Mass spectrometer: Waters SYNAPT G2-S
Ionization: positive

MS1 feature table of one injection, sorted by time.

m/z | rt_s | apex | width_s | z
191.940 | 362 | 4.0e2 | 11 | -
161.011 | 362 | 2.6e2 | 8 | -
236.939 | 362 | 2.5e2 | 6 | -
153.912 | 362 | 1.8e2 | 9 | -
222.957 | 362 | 1.8e2 | 11 | -
101.939 | 362 | 1.6e2 | 21 | -
112.051 | 362 | 1.3e2 | 18 | -
250.954 | 362 | 1.2e2 | 6 | -
126.986 | 362 | 1.0e2 | 6 | -
177.127 | 362 | 1.9e2 | 6 | -
133.086 | 362 | 1.5e2 | 6 | -
327.201 | 363 | 5.8e2 | 9 | -
214.916 | 363 | 4.4e2 | 8 | -
92.966 | 363 | 2.3e2 | 5 | -
135.993 | 363 | 1.8e2 | 10 | -
159.058 | 363 | 1.2e2 | 7 | -
130.007 | 363 | 1.1e2 | 8 | -
142.958 | 363 | 7.7e1 | 8 | -
262.855 | 364 | 2.3e2 | 7 | -
201.109 | 364 | 2.1e2 | 8 | -
223.090 | 364 | 1.4e2 | 7 | -
624.130 | 364 | 4.8e2 | 6 | -
151.922 | 364 | 3.7e2 | 5 | -
261.130 | 364 | 2.0e2 | 15 | -
172.979 | 364 | 1.8e2 | 7 | -
170.976 | 364 | 1.7e2 | 25 | -
174.185 | 366 | 4.1e2 | 5 | -
231.119 | 366 | 3.3e2 | 13 | -
156.043 | 366 | 2.3e2 | 16 | -
112.970 | 366 | 1.6e2 | 7 | -
214.109 | 366 | 1.0e2 | 13 | -
138.990 | 367 | 2.9e2 | 11 | -
688.149 | 367 | 1.9e2 | 6 | -
208.942 | 367 | 1.9e2 | 8 | -
157.085 | 367 | 3.0e2 | 7 | -
115.963 | 367 | 2.2e2 | 3 | -
598.181 | 367 | 2.2e2 | 8 | -
187.125 | 367 | 1.6e2 | 11 | -
140.067 | 367 | 1.5e2 | 30 | -
247.893 | 368 | 2.0e2 | 6 | -
229.141 | 368 | 1.6e2 | 20 | -
365.156 | 368 | 1.4e2 | 3 | -
605.276 | 368 | 1.3e2 | 8 | -
197.128 | 369 | 1.8e2 | 10 | -
349.183 | 369 | 1.5e2 | 14 | -
135.990 | 369 | 1.4e2 | 12 | -
790.337 | 370 | 1.9e2 | 13 | -
688.155 | 370 | 1.9e2 | 11 | -
112.050 | 370 | 1.8e2 | 5 | -
219.898 | 370 | 1.5e2 | 8 | -
140.960 | 370 | 1.0e2 | 9 | -
100.932 | 370 | 1.0e2 | 8 | -
191.142 | 370 | 8.2e1 | 4 | -
116.975 | 371 | 4.6e2 | 3 | -
114.965 | 371 | 1.8e2 | 9 | -
118.085 | 371 | 1.8e2 | 19 | -
392.810 | 371 | 1.5e2 | 5 | -
131.950 | 372 | 2.9e2 | 5 | -
115.979 | 372 | 9.7e1 | 7 | -
219.053 | 372 | 3.0e2 | 21 | -
279.862 | 372 | 2.6e2 | 6 | -
327.197 | 372 | 2.6e2 | 14 | -
161.096 | 372 | 1.7e2 | 12 | -
89.940 | 373 | 3.2e2 | 31 | -
122.059 | 373 | 1.7e2 | 9 | -
101.964 | 373 | 1.6e2 | 31 | -
195.929 | 373 | 1.6e2 | 4 | -
109.969 | 373 | 1.5e2 | 8 | -
231.119 | 374 | 3.5e2 | 5 | -
183.113 | 374 | 2.9e2 | 7 | -
149.073 | 374 | 1.8e2 | 6 | -
220.112 | 374 | 1.4e2 | 8 | -
136.075 | 374 | 9.0e1 | 12 | -
181.932 | 375 | 4.2e2 | 9 | -
348.065 | 375 | 1.9e2 | 8 | -
99.513 | 375 | 1.5e2 | 6 | -
243.883 | 375 | 1.2e2 | 11 | -
395.675 | 375 | 3.0e2 | 7 | 2
625.128 | 375 | 2.9e2 | 10 | -
193.907 | 375 | 1.5e2 | 9 | -
142.086 | 377 | 4.5e2 | 11 | -
257.070 | 377 | 3.1e2 | 14 | -
234.932 | 377 | 2.5e2 | 8 | -
163.040 | 377 | 1.6e2 | 8 | -
139.962 | 377 | 1.5e2 | 7 | -
179.916 | 377 | 1.4e2 | 12 | -
189.938 | 377 | 1.3e2 | 8 | -
97.962 | 377 | 3.3e2 | 7 | -
290.856 | 377 | 1.9e2 | 7 | -
392.811 | 377 | 1.7e2 | 6 | -
143.958 | 377 | 1.7e2 | 6 | -
114.970 | 379 | 3.7e2 | 11 | -
597.674 | 379 | 1.7e2 | 25 | -
143.960 | 380 | 1.7e2 | 9 | -
193.930 | 381 | 3.4e2 | 24 | -
95.973 | 381 | 3.3e2 | 6 | -
225.910 | 381 | 9.0e1 | 4 | -
171.099 | 382 | 3.8e2 | 12 | -
231.117 | 382 | 2.2e2 | 9 | -
92.967 | 382 | 1.8e2 | 8 | -
371.226 | 383 | 3.6e2 | 19 | -
393.207 | 383 | 2.4e2 | 12 | -
214.113 | 383 | 1.6e2 | 7 | -
309.934 | 383 | 1.2e2 | 12 | -
257.098 | 384 | 3.2e2 | 10 | -
135.992 | 384 | 2.2e2 | 11 | -
246.862 | 384 | 1.7e2 | 22 | -
222.957 | 384 | 1.4e2 | 20 | -
413.264 | 386 | 2.4e2 | 17 | -
208.943 | 386 | 2.0e2 | 32 | -
90.976 | 386 | 1.8e2 | 11 | -
409.182 | 386 | 1.1e2 | 10 | -
192.940 | 386 | 1.9e2 | 19 | -
688.156 | 386 | 1.7e2 | 8 | -
98.985 | 386 | 1.7e2 | 10 | -
195.948 | 386 | 1.1e2 | 10 | -
173.078 | 387 | 4.6e2 | 31 | -
142.966 | 387 | 4.4e2 | 14 | -
111.968 | 387 | 2.2e2 | 17 | -
277.094 | 389 | 4.6e2 | 18 | -
127.980 | 389 | 3.9e2 | 19 | -
258.885 | 389 | 3.5e2 | 11 | -
194.117 | 389 | 3.4e2 | 10 | -
348.070 | 389 | 3.2e2 | 9 | -
144.983 | 389 | 2.2e2 | 10 | -
395.677 | 389 | 2.2e2 | 15 | -
217.104 | 389 | 6.2e2 | 44 | -
395.670 | 389 | 1.7e2 | 12 | -
138.963 | 389 | 1.6e2 | 12 | -
145.954 | 392 | 1.6e2 | 8 | -
197.129 | 392 | 1.5e2 | 7 | -
114.963 | 392 | 1.4e2 | 15 | -
236.937 | 393 | 3.2e2 | 7 | -
101.940 | 393 | 2.3e2 | 21 | -
429.236 | 393 | 2.0e2 | 16 | -
261.908 | 393 | 1.8e2 | 5 | -
136.061 | 393 | 5.4e2 | 18 | -
432.274 | 393 | 4.5e2 | 4 | -
790.343 | 393 | 1.9e2 | 15 | -
250.957 | 393 | 1.3e2 | 10 | -
152.055 | 394 | 2.5e2 | 8 | -
97.961 | 395 | 3.3e2 | 9 | -
243.883 | 395 | 1.9e2 | 8 | -
245.134 | 395 | 1.2e2 | 9 | -
192.948 | 396 | 4.9e2 | 5 | -
200.144 | 396 | 1.8e2 | 13 | -
432.278 | 397 | 5.0e2 | 10 | -
131.950 | 397 | 2.7e2 | 16 | -
145.035 | 397 | 2.3e2 | 32 | -
182.963 | 397 | 2.3e2 | 6 | -
183.112 | 397 | 2.2e2 | 20 | -
616.648 | 398 | 3.1e2 | 19 | -
290.857 | 398 | 2.2e2 | 7 | -
223.908 | 398 | 1.5e2 | 5 | -
231.098 | 399 | 2.8e2 | 7 | -
199.151 | 399 | 2.5e2 | 7 | -
92.966 | 399 | 2.3e2 | 12 | -
124.955 | 399 | 2.2e2 | 19 | -
213.887 | 399 | 2.2e2 | 9 | -
117.935 | 399 | 1.6e2 | 25 | -
415.251 | 400 | 4.3e2 | 12 | -
437.234 | 400 | 2.3e2 | 9 | -
143.959 | 400 | 1.5e2 | 5 | -
138.973 | 400 | 1.4e2 | 12 | -
443.033 | 401 | 3.9e2 | 4 | -
230.890 | 401 | 3.3e2 | 19 | -
141.984 | 401 | 2.5e2 | 12 | -
209.929 | 401 | 3.5e2 | 10 | -
149.022 | 401 | 3.3e2 | 20 | -
137.964 | 404 | 3.7e2 | 8 | -
218.926 | 404 | 1.9e2 | 6 | -
172.977 | 406 | 3.0e2 | 7 | -
236.937 | 406 | 2.5e2 | 5 | -
89.940 | 406 | 4.2e2 | 13 | -
167.917 | 406 | 1.8e2 | 17 | -
476.304 | 407 | 5.4e2 | 15 | -
191.941 | 407 | 3.9e2 | 22 | -
157.083 | 407 | 3.5e2 | 20 | -
218.865 | 407 | 2.6e2 | 4 | -
190.931 | 408 | 5.2e2 | 6 | -
640.560 | 408 | 4.6e2 | 4 | -
640.755 | 408 | 2.6e2 | 6 | -
219.056 | 408 | 1.9e2 | 11 | -
114.971 | 409 | 4.3e2 | 11 | -
184.884 | 409 | 4.0e2 | 22 | -
261.129 | 409 | 2.4e2 | 6 | -
625.131 | 409 | 2.1e2 | 10 | -
371.036 | 409 | 4.0e2 | 10 | -
688.151 | 409 | 3.0e2 | 10 | -
640.153 | 410 | 6.3e2 | 6 | -
268.909 | 410 | 4.7e2 | 16 | -
158.095 | 410 | 3.8e2 | 11 | -
214.917 | 410 | 3.1e2 | 5 | -
247.892 | 410 | 2.2e2 | 11 | -
181.931 | 411 | 3.5e2 | 26 | -
640.362 | 411 | 3.0e2 | 5 | -
124.956 | 411 | 2.2e2 | 6 | -
506.786 | 412 | 4.2e2 | 3 | -
199.093 | 412 | 3.4e2 | 6 | -
624.130 | 413 | 4.6e2 | 6 | -
